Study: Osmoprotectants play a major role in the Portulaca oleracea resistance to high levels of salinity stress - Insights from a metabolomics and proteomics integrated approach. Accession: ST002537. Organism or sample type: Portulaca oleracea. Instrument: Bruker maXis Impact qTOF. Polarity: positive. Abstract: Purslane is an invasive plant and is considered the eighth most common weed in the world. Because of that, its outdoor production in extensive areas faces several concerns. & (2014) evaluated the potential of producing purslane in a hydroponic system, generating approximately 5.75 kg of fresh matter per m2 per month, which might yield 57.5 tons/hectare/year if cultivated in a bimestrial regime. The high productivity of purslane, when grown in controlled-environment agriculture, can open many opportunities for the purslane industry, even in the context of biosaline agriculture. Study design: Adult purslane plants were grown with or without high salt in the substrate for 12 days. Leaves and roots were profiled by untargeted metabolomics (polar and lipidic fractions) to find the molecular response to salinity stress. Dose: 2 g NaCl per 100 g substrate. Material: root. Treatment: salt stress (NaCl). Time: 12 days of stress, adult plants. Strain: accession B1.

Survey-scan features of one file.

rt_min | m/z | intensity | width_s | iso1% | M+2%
14.84 | 377.326 | 7.6e2 | 3 | - | -
14.85 | 300.895 | 1.1e3 | 14 | - | -
14.85 | 925.661 | 9.3e2 | 3 | 106 | -
14.85 | 290.183 | 9.2e2 | 5 | - | -
14.86 | 758.221 | 8.8e2 | 17 | 119 | -
14.86 | 894.319 | 7.4e2 | 5 | - | -
14.87 | 983.701 | 7.4e2 | 7 | 126 | -
14.87 | 751.535 | 7.4e2 | 6 | - | -
14.88 | 680.480 | 7.3e2 | 8 | - | -
14.88 | 1042.746 | 7.3e2 | 4 | - | -
14.89 | 818.723 | 7.5e2 | 8 | - | -
14.90 | 868.121 | 1.2e3 | 17 | 54 | -
14.90 | 299.258 | 8.9e2 | 4 | - | -
14.91 | 701.179 | 8.5e2 | 5 | - | -
14.93 | 696.657 | 1.4e3 | 28 | - | -
14.93 | 430.912 | 1.2e3 | 23 | - | -
14.94 | 758.550 | 1.1e3 | 9 | - | -
14.94 | 809.578 | 9.4e2 | 8 | - | -
14.95 | 406.329 | 8.8e2 | 7 | - | -
14.95 | 491.839 | 8.4e2 | 12 | - | -
14.96 | 897.142 | 9.4e2 | 8 | - | -
14.96 | 926.164 | 8.1e2 | 10 | - | -
14.96 | 739.871 | 7.7e2 | 10 | - | -
14.97 | 797.580 | 9.6e2 | 20 | - | -
14.97 | 489.806 | 9.4e2 | 4 | - | -
14.97 | 739.203 | 9.2e2 | 5 | - | -
14.97 | 849.695 | 8.3e2 | 10 | - | -
14.98 | 855.623 | 8.6e2 | 10 | - | -
14.98 | 468.390 | 8.3e2 | 12 | - | -
14.98 | 752.040 | 8.5e2 | 8 | - | -
14.98 | 550.628 | 8.4e2 | 15 | - | -
14.99 | 865.666 | 1.4e3 | 21 | - | -
14.99 | 482.404 | 1.0e3 | 15 | - | -
14.99 | 780.708 | 7.5e2 | 8 | - | -
15.00 | 535.545 | 1.1e3 | 70 | - | -
15.00 | 505.855 | 1.0e3 | 6 | - | -
15.00 | 780.556 | 9.2e2 | 20 | 118 | -
15.01 | 758.884 | 1.2e3 | 32 | - | -
15.01 | 700.508 | 1.2e3 | 27 | - | -
15.01 | 816.928 | 1.0e3 | 11 | - | -
